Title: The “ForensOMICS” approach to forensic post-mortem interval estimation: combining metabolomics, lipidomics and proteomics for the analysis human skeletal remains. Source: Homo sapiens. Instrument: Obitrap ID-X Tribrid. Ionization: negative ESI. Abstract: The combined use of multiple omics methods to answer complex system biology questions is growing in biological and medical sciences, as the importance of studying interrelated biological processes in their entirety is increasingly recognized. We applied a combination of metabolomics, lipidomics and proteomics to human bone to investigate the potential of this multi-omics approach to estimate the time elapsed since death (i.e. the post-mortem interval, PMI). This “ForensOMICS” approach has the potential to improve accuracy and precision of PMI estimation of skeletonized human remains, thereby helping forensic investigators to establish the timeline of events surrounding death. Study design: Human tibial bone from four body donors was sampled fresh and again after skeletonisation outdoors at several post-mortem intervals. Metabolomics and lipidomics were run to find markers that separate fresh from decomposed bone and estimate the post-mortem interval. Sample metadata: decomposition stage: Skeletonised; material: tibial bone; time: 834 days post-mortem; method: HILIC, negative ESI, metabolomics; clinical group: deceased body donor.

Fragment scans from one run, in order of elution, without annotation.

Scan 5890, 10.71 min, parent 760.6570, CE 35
(724.6801,100%) (760.6566,48%) (489.9184,18%) (719.5282,17%) (268.7704,16%) (219.0037,15%) (119.9110,14%) (150.0180,13%) (127.8271,13%) (112.9850,10%)

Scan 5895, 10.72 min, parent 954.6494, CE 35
(909.6460,100%) (777.5439,53%) (819.5840,18%) (802.5760,6%) (162.1131,6%) (186.0370,6%) (391.7270,5%) (238.1039,5%) (112.1010,3%) (101.0745,3%)

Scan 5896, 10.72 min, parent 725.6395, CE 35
(182.8385,100%) (248.2031,96%) (515.3207,88%) (289.1435,86%) (325.6940,84%) (153.1171,80%) (91.9387,76%)

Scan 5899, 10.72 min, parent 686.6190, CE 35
(508.3241,100%) (640.4221,79%) (278.9109,41%) (112.9846,38%) (249.2713,34%) (643.6199,34%) (630.4196,34%) (421.3332,34%) (532.6099,33%) (174.1467,33%) (358.2108,31%) (133.9648,30%)

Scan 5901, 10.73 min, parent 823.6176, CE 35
(777.5345,100%) (759.5250,13%) (282.0849,7%) (345.2810,7%) (382.8003,7%) (173.9668,6%) (143.0264,5%) (123.9752,5%) (127.0839,4%) (97.1200,3%) (91.0856,3%)

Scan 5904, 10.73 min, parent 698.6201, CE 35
(698.6252,100%) (105.9026,96%) (581.8895,85%) (299.2943,85%)

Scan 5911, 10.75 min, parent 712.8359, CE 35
(304.9146,100%) (174.9565,62%) (372.9028,48%) (440.8880,29%) (703.1935,20%) (99.0338,18%) (174.9486,17%)

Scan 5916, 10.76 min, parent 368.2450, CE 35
(324.0911,100%) (224.0757,86%) (296.0960,45%) (199.0443,39%) (256.1661,30%) (241.1116,30%) (351.0047,30%) (107.1258,29%) (326.0228,29%) (68.9063,29%) (353.2143,27%) (161.9883,26%)

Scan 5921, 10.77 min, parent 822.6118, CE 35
(620.6756,100%) (806.2932,85%) (296.6936,81%) (363.3016,72%) (194.8157,72%) (128.0819,47%) (103.0126,40%) (106.9623,37%)

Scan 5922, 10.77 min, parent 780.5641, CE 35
(308.3445,100%) (566.7592,100%) (504.5663,99%) (304.9122,99%) (344.4054,99%) (159.9213,87%) (126.8418,69%) (120.0474,63%) (118.8350,57%) (98.0870,45%) (85.9531,42%)

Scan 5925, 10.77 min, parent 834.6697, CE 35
(834.6718,100%) (656.5525,32%) (788.6475,29%) (655.5459,12%) (112.9850,9%) (783.6900,8%) (636.7291,8%) (542.9249,7%) (589.6539,7%) (628.5215,7%) (403.8222,6%) (242.0810,6%) (181.9300,6%) (124.0591,5%)

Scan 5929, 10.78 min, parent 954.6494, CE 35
(909.6458,100%) (777.5438,36%) (819.5795,17%) (776.5494,6%) (687.4844,5%) (267.2175,4%) (430.3587,4%) (348.0506,4%) (348.6895,4%) (241.9095,4%) (161.0148,4%) (156.0410,3%) (163.1373,3%) (127.1610,3%)

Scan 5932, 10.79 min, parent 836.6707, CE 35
(700.5598,100%) (790.6096,46%) (836.6716,19%) (699.5577,15%) (774.5802,4%) (700.4893,4%) (292.8991,2%) (175.0543,2%) (137.1360,1%) (98.1000,1%)

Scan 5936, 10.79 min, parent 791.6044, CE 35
(745.5989,100%) (655.5502,81%) (627.5173,22%) (320.0795,14%) (248.8710,13%) (587.7232,13%) (326.7097,12%) (210.2446,10%) (102.1248,8%) (113.1107,7%) (109.0596,7%)

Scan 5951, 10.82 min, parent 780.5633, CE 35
(304.9116,100%) (535.3188,71%) (284.1506,71%) (207.8689,60%) (168.8407,55%) (120.0258,50%) (109.8550,47%) (100.0813,38%) (89.9833,34%) (88.0972,33%) (94.9575,33%)

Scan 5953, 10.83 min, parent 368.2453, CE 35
(324.0913,100%) (224.0757,76%) (296.0967,61%) (263.0446,42%) (75.9665,41%) (96.8627,38%) (249.1314,36%)

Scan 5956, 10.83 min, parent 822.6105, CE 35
(626.4185,100%) (444.0253,94%) (519.4226,90%) (249.8484,89%) (114.9883,60%) (108.9776,47%)

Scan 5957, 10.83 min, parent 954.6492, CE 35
(910.6458,100%) (778.5424,35%) (820.5832,18%) (688.4869,10%) (777.5417,10%) (641.4073,8%) (612.3432,7%) (347.7781,7%) (201.0799,5%) (108.9453,4%) (97.9289,4%)

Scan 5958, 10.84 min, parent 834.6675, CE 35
(656.5524,100%) (834.6719,89%) (788.6473,83%) (628.5205,25%) (112.9850,24%) (655.5488,20%) (641.0122,17%) (258.2232,16%) (185.1424,13%) (351.7087,13%) (197.8945,13%) (108.0119,11%) (127.1691,10%) (112.0738,9%)

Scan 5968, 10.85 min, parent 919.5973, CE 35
(741.6038,100%) (873.6999,34%) (609.5071,4%) (100.9328,4%) (627.5194,3%) (158.9745,3%) (385.3521,2%) (429.9992,2%) (898.2404,2%) (208.8427,2%) (325.2621,2%) (472.1571,1%) (140.0336,1%) (128.8782,1%)

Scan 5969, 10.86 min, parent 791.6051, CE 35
(655.5498,100%) (745.5991,57%) (627.5173,47%) (403.8661,11%) (722.8461,10%) (329.3000,9%) (135.0729,7%) (129.9428,7%) (140.1269,6%) (115.8792,6%) (96.8629,6%) (114.8982,6%) (115.1000,6%) (108.0019,6%)

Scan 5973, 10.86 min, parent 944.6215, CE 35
(173.4059,100%) (275.5867,11%) (246.3069,10%) (584.9764,10%) (335.4540,10%) (125.4715,8%) (143.2657,8%) (129.6244,7%) (152.2448,6%) (113.3036,6%) (100.8003,6%) (115.1625,5%) (105.7066,5%) (109.3862,5%)

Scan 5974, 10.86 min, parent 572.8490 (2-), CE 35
(173.4045,100%) (164.9261,67%) (232.9133,55%) (368.8874,53%) (174.9548,51%) (147.3162,49%) (300.9003,48%) (242.9417,39%) (147.3063,34%) (147.2971,24%) (147.3257,18%) (333.6555,16%) (147.2882,16%) (305.9553,16%)

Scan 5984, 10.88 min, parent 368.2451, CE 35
(324.0921,100%) (224.0761,90%) (296.0967,73%) (157.8909,39%) (205.1652,34%) (229.7576,33%) (149.0662,31%) (130.0026,31%) (103.0750,29%)

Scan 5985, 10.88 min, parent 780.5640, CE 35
(304.9126,100%) (622.7944,61%) (174.9555,45%) (513.9105,40%) (215.9017,40%) (157.8657,37%) (279.7209,37%) (259.8843,35%) (206.9894,35%) (154.9965,34%) (128.8264,34%) (161.1435,32%) (115.0710,25%)

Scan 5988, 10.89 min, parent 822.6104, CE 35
(517.5763,100%) (410.1218,92%) (453.9185,81%) (639.7973,80%) (783.7619,80%) (211.9027,75%) (165.8989,71%) (185.8224,67%) (196.9266,65%) (88.9967,38%)

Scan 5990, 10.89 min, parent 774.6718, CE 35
(738.6953,100%) (774.6724,58%) (596.3831,21%) (304.9123,18%) (728.4818,16%) (174.9549,13%) (537.0855,10%) (358.2102,10%) (434.8694,9%) (738.7618,9%) (258.2975,9%) (595.3842,8%) (296.2330,8%) (243.7599,7%)

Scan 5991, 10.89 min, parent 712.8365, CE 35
(304.9147,100%) (174.9563,45%) (440.8878,29%) (372.9019,28%) (566.7448,15%) (153.8636,14%) (421.1243,13%) (570.7546,13%) (496.0297,13%) (409.7778,13%) (141.0211,13%) (83.0780,13%)

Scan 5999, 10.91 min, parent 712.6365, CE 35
(304.9145,100%) (174.9565,71%) (670.1533,26%) (382.9371,25%) (595.5002,24%) (123.0451,23%) (430.8716,22%) (111.1397,22%) (209.9551,20%)

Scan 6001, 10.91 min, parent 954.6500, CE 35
(909.6458,100%) (777.5434,35%) (819.5824,18%) (776.5472,7%) (308.7224,6%) (653.5829,5%) (570.0800,5%) (678.2529,5%) (330.2647,5%) (239.7879,4%) (356.2386,4%)

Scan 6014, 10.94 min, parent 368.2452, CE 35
(324.0909,100%) (296.0967,86%) (101.8634,49%) (224.0764,48%) (79.0216,41%)

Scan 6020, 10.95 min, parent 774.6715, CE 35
(738.6953,100%) (774.6724,53%) (596.3823,30%) (728.4772,20%) (304.9106,18%) (598.6501,12%) (659.9145,12%) (462.2811,11%) (694.0458,11%) (174.9546,11%) (258.9513,8%) (242.2749,8%) (225.1750,8%) (159.0858,7%)

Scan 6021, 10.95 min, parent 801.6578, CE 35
(554.3210,100%) (651.6243,99%) (650.5485,98%) (227.2006,94%) (709.1286,91%) (573.2394,90%) (180.0902,84%) (413.4998,79%) (162.1964,77%) (329.1943,77%) (142.1139,73%) (172.8034,73%) (148.1060,71%) (204.8306,71%)

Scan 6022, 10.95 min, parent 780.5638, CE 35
(304.9123,100%) (301.9808,51%) (174.9552,51%) (270.2640,43%) (734.5901,42%) (508.4576,42%) (572.1032,39%) (723.6097,39%) (296.1508,39%) (408.6539,39%) (540.8827,39%) (464.9306,37%) (198.9832,37%) (572.3032,36%)

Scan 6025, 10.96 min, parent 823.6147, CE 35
(777.5355,100%) (759.5233,14%) (397.0428,11%) (453.5291,9%) (295.7521,9%) (370.1565,8%) (200.2527,8%) (394.8549,8%) (105.8922,5%) (102.9599,5%)

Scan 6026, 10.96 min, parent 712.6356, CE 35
(546.2181,100%) (485.0273,99%) (424.4510,93%) (142.0842,89%) (289.6985,89%) (89.0576,77%)

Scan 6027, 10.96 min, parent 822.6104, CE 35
(162.9713,100%) (233.8505,98%) (219.0573,98%) (264.0178,98%) (253.8161,93%) (182.9964,90%) (196.1142,85%) (216.9156,85%) (125.1155,76%) (153.1005,75%) (139.0337,74%) (116.9221,60%) (112.8768,51%)

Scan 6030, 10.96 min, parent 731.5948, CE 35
(461.3075,100%) (731.6011,74%) (685.4385,31%) (463.2897,16%) (595.3897,16%) (553.3399,15%) (462.2875,8%) (540.1066,5%) (698.1917,4%) (492.7105,4%) (95.1080,4%) (91.0329,4%)

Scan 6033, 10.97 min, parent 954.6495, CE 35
(909.6464,100%) (777.5421,25%) (819.5827,16%) (891.6326,6%) (414.4691,5%) (802.5758,4%) (759.5289,4%) (139.9010,4%) (147.1862,3%) (143.8240,3%) (101.0714,2%)

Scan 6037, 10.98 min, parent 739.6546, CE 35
(699.3373,100%) (566.5125,100%) (241.1267,94%) (182.0100,89%) (245.7225,88%) (195.1756,84%)

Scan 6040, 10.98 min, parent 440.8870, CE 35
(174.9552,100%) (304.9125,78%) (146.9603,33%) (321.7589,4%) (242.8722,3%) (105.9480,3%) (163.7988,3%)

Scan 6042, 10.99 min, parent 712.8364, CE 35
(304.9149,100%) (174.9563,71%) (440.8911,28%) (372.9018,17%) (164.9278,17%) (174.9490,16%) (492.3008,16%) (276.3458,15%) (197.1776,14%)

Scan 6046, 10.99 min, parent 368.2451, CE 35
(324.0914,100%) (296.0973,75%) (308.0276,55%) (231.1722,39%) (79.8801,35%)

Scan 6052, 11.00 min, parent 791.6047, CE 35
(655.5495,100%) (745.5993,55%) (627.5178,30%) (510.1814,8%) (534.2135,8%) (754.4949,8%) (661.9750,8%) (530.1832,8%) (336.8580,7%) (414.8979,7%) (242.9712,6%) (136.8985,5%) (92.9895,5%) (98.0467,5%)

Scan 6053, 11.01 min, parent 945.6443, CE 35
(349.7666,100%) (514.1719,97%) (550.8675,95%) (296.9237,92%) (875.5562,88%) (241.7948,87%) (290.2046,86%) (459.5147,85%) (675.0885,85%) (112.9851,84%) (269.2205,82%) (259.7452,81%) (229.1038,80%) (414.4039,80%)

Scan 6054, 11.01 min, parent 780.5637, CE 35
(304.9127,100%) (488.0103,44%) (600.8610,44%) (190.0285,38%) (130.1159,28%) (86.9203,22%)

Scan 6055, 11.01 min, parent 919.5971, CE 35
(741.6040,100%) (873.6998,38%) (609.5078,4%) (158.9745,2%) (100.9330,2%) (115.9201,2%) (531.4387,2%) (672.6863,2%) (321.0339,2%) (386.6691,2%) (291.9461,1%) (181.9444,1%) (182.9801,1%) (175.0721,1%)

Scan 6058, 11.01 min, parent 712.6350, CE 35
(304.9146,100%) (174.9562,34%) (440.8887,17%) (417.0872,17%) (285.0426,16%) (166.9088,15%) (609.2079,14%) (83.9216,14%)

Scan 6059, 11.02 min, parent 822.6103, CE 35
(608.0995,100%) (492.7974,90%) (172.1843,83%) (330.6568,81%) (583.8414,81%) (465.9865,79%) (521.8073,77%) (368.0032,76%) (183.8100,76%) (484.4269,75%) (358.9975,74%) (164.9273,64%) (139.0010,53%) (108.8910,50%)

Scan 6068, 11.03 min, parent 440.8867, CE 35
(174.9552,100%) (304.9127,78%) (146.9605,28%) (211.9363,4%) (202.1672,3%)

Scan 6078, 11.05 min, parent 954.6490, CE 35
(910.6458,100%) (778.5479,29%) (820.5831,19%) (777.5450,10%) (769.3519,8%) (430.2283,8%) (553.8466,8%) (521.4735,8%) (317.2564,7%) (520.6008,7%) (489.5498,7%) (182.1737,6%) (167.7947,6%) (152.8952,5%)

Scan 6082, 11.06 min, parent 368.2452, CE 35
(324.0919,100%) (224.0758,63%) (296.0966,50%) (252.1677,40%) (85.9375,37%) (271.9236,35%) (363.3917,32%) (234.8438,32%)

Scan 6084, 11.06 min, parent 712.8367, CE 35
(304.9146,100%) (174.9565,88%) (87.1054,17%) (289.0759,16%) (260.8459,15%) (224.1821,14%) (345.1333,14%)

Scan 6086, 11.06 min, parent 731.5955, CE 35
(685.4395,100%) (461.3080,98%) (553.3420,69%) (731.6022,61%) (463.2906,54%) (595.3883,49%) (552.3362,34%) (516.7025,26%) (594.3882,23%) (568.9335,22%) (242.8873,21%) (230.1270,21%) (656.8833,20%) (258.8958,19%)

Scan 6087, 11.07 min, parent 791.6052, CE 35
(655.5499,100%) (745.5992,66%) (627.5184,39%) (456.8344,8%) (460.4948,8%) (183.1889,8%) (196.8968,7%) (121.0540,5%) (98.1039,4%) (94.9650,4%) (105.9860,4%)

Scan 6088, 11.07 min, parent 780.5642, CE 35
(304.9121,100%) (394.4307,53%) (236.0110,52%) (708.1543,52%) (210.0303,52%) (347.2010,51%) (174.9553,48%) (166.8621,45%) (113.9468,37%) (90.0141,29%) (85.9245,21%)

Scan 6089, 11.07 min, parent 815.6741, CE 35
(753.0364,100%) (609.4111,89%) (289.2499,81%) (393.1711,75%) (261.8071,72%) (233.7616,72%) (258.0543,71%) (228.8457,66%) (207.8208,65%) (447.9141,65%) (227.9333,64%) (204.7691,63%) (207.8909,59%) (121.0103,50%)

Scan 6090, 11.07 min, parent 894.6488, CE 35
(675.5040,100%) (252.3194,89%) (142.0053,78%) (156.9766,76%) (181.9034,76%) (128.1053,68%) (128.0476,65%)

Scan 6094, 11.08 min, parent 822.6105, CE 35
(793.0297,100%) (225.8691,97%) (422.1702,95%) (301.2076,91%) (245.7766,91%) (231.1564,86%) (254.3179,85%) (115.8459,68%) (128.9024,66%) (115.9521,58%) (95.8600,49%) (104.0367,49%)

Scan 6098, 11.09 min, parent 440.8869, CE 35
(174.9553,100%) (304.9130,77%) (146.9604,28%) (352.7521,3%) (332.8036,3%) (316.6835,3%) (201.8156,3%) (91.8688,3%) (149.0027,3%) (305.0360,3%) (74.0091,3%)

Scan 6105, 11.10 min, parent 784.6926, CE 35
(784.6898,100%) (511.2197,76%) (238.0664,73%) (658.7866,64%) (232.9328,59%) (295.7018,58%) (224.9839,57%) (189.0263,52%) (122.9851,47%) (111.9422,41%) (111.0771,38%)

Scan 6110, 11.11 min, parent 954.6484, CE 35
(909.6461,100%) (777.5430,30%) (819.5822,22%) (802.5790,10%) (406.6547,5%) (450.1912,5%) (500.0573,5%) (650.6367,5%) (199.1028,4%) (148.1920,4%) (195.0409,3%) (150.1697,3%) (141.0198,3%)

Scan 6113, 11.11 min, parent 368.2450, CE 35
(324.0916,100%) (224.0759,39%) (296.0952,39%) (200.1810,33%) (96.8780,30%) (260.3008,30%) (228.2078,29%) (65.9579,29%) (324.0378,28%)

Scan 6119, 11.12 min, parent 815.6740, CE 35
(576.4080,100%) (526.5948,99%) (417.0260,91%) (187.7893,89%) (249.9777,88%) (257.8069,80%) (174.9609,78%) (118.9283,74%) (157.7981,68%) (128.8959,68%) (98.9466,47%) (88.9970,39%)

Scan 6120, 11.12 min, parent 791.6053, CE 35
(655.5501,100%) (745.5994,81%) (627.5190,26%) (699.5547,9%) (745.3967,9%) (611.3860,8%) (189.7981,7%) (212.0253,6%) (105.8919,5%) (89.0125,3%)

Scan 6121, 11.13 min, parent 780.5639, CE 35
(174.9548,100%) (304.9125,60%) (714.6558,57%) (330.8906,56%) (579.2522,54%) (286.3338,54%) (502.9806,53%) (146.9952,41%) (116.9733,39%) (95.0841,30%)

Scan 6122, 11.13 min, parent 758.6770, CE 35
(758.6756,100%) (405.2610,34%) (586.5852,32%) (298.7568,31%) (341.2198,30%) (388.8193,28%) (368.7045,28%) (174.9550,27%) (172.0018,26%) (157.8289,23%) (142.8823,20%) (123.9904,20%) (85.0889,16%)

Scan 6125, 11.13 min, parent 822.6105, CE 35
(763.5285,100%) (435.2606,92%) (387.1425,82%) (209.2589,80%) (228.9479,71%) (156.9822,69%) (151.0422,67%) (159.0970,63%) (123.8958,56%)

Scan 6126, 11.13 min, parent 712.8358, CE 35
(304.9145,100%) (174.9564,59%) (440.8889,38%) (372.9026,36%) (652.9489,15%) (669.9839,13%) (194.7982,12%) (139.0204,12%) (157.1840,12%)

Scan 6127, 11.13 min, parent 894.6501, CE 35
(693.6855,100%) (587.5618,85%) (406.4172,79%) (220.1620,73%) (182.9142,71%) (106.8574,50%) (121.0331,49%)

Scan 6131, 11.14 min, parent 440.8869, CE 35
(174.9552,100%) (304.9125,84%) (146.9605,38%) (378.8653,4%) (141.1860,4%) (67.9352,4%) (67.9641,4%) (198.9135,4%)

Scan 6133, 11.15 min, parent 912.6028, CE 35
(866.5965,100%) (776.5475,19%) (265.0965,5%) (333.2440,5%) (878.0459,5%) (220.1750,5%) (279.0005,5%) (253.0920,4%) (263.9691,4%) (204.1255,4%) (121.1227,3%) (107.9674,3%) (128.1668,3%) (106.8821,3%)

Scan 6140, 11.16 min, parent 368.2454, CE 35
(324.0913,100%) (296.0973,38%) (224.0754,30%) (187.8262,27%) (102.8760,25%) (135.9688,24%) (77.0718,22%)

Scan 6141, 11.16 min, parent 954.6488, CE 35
(909.6461,100%) (777.5426,29%) (819.5829,12%) (929.3482,5%) (627.1406,5%) (590.4647,5%) (742.7311,5%) (801.5783,5%) (687.4824,5%) (398.2970,4%) (519.1617,4%) (337.1128,4%) (349.9792,4%) (126.8584,3%)

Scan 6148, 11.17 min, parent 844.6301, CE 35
(627.5175,100%) (297.3380,89%) (592.0361,86%) (544.9369,78%) (269.8807,74%) (100.9327,62%) (91.9359,48%)

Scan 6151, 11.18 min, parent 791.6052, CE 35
(655.5499,100%) (745.5998,78%) (627.5184,24%) (699.5579,16%) (745.4016,12%) (563.7054,7%) (99.9742,4%) (89.8915,4%)

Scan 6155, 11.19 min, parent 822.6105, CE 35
(744.0122,100%) (475.1467,90%) (206.2188,85%) (259.7455,83%) (258.7739,81%) (276.0746,79%) (458.7182,77%) (285.2598,76%) (148.1966,76%) (238.0451,71%) (165.8777,70%) (96.1120,56%) (93.0903,41%) (94.0922,40%)

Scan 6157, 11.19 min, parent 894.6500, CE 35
(173.4080,100%) (147.3115,54%) (147.3209,30%) (147.3017,26%) (147.2923,18%) (147.3401,16%) (147.2829,14%) (147.3299,14%) (174.9560,14%) (214.1865,13%) (147.3569,11%) (137.3116,11%) (125.7339,11%) (142.3392,10%)

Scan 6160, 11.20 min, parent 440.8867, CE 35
(174.9551,100%) (304.9127,72%) (146.9604,29%) (302.2984,4%) (419.8788,4%) (105.9814,4%) (258.9315,3%) (204.0586,3%)

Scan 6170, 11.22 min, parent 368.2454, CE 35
(324.0913,100%) (224.0755,63%) (296.0967,62%) (211.0503,49%) (114.9695,44%) (179.8112,44%) (215.0663,43%) (150.9730,43%) (364.1521,42%) (184.1989,42%) (128.8937,40%) (244.8804,39%) (313.0727,39%) (247.0398,39%)

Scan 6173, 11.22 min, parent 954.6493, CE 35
(909.6458,100%) (777.5414,31%) (819.5816,19%) (729.5117,4%) (891.6257,4%) (334.3069,4%) (334.3595,3%) (695.1321,3%) (835.5461,3%) (173.1854,3%) (811.5746,3%) (732.1500,3%) (177.7887,3%) (117.9112,2%)

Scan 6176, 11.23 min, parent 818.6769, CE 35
(818.6768,100%) (313.6622,6%) (363.9051,6%) (387.3221,6%) (391.9644,5%) (149.8920,5%) (353.8574,5%) (362.9527,5%) (246.0712,5%) (244.1097,5%) (122.8777,4%) (96.9526,3%) (89.0117,3%)

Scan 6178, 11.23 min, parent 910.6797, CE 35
(406.4385,100%) (484.6773,99%) (620.5048,98%) (680.2535,97%) (449.5276,92%) (638.1601,90%) (199.8156,77%) (135.8204,66%) (106.1213,64%) (104.9244,48%)

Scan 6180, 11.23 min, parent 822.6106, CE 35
(435.3839,100%) (796.1473,100%) (537.2008,90%) (445.2532,89%) (447.6913,86%) (356.7963,85%) (295.8824,83%) (313.3538,81%) (494.9979,81%) (131.0288,78%) (525.2168,77%) (203.2126,71%) (102.9559,46%)

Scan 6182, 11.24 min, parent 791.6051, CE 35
(655.5495,100%) (745.5984,88%) (627.5181,44%) (412.2570,14%) (699.5586,12%) (587.2407,11%) (297.0972,9%) (288.2823,9%) (244.1405,9%) (137.9061,8%) (135.9554,7%) (129.9514,7%) (117.9135,7%) (112.9071,7%)

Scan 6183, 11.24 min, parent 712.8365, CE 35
(174.9563,100%) (304.9146,82%) (440.8883,39%) (372.9009,30%) (121.1582,19%) (625.0033,19%) (653.5415,18%) (523.6381,17%) (127.9343,16%) (125.0117,15%)

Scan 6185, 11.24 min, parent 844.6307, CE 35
(819.1799,100%) (695.1011,88%) (773.8198,87%) (273.1122,83%) (199.8555,74%) (195.0072,69%) (148.9097,66%) (183.2345,65%) (95.0808,46%) (89.8930,45%) (103.9075,42%) (95.0071,34%)

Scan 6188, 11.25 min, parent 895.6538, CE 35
(850.5772,100%) (483.3723,96%) (112.9849,46%) (496.5067,37%) (863.8401,34%) (222.7678,26%) (319.1765,25%) (261.7617,25%) (290.0642,25%) (197.2546,23%) (103.0318,16%)

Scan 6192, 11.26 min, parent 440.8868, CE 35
(174.9552,100%) (304.9127,82%) (146.9603,43%) (68.0609,4%) (194.9622,4%) (249.1226,4%) (172.9666,3%) (261.7321,3%)

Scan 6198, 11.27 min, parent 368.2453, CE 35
(324.0922,100%) (296.0971,68%) (199.0445,40%) (83.9611,33%) (262.1389,31%) (261.3116,30%) (269.7290,29%) (224.0760,29%) (148.1967,28%) (214.1344,28%) (105.9731,27%) (98.8874,26%)

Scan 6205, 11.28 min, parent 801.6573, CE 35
(227.2000,100%) (557.0059,62%) (319.0008,62%) (470.7213,57%) (580.5964,56%) (159.8129,49%) (194.2352,49%) (213.1152,46%) (198.9117,45%) (136.1132,38%) (117.0484,35%)
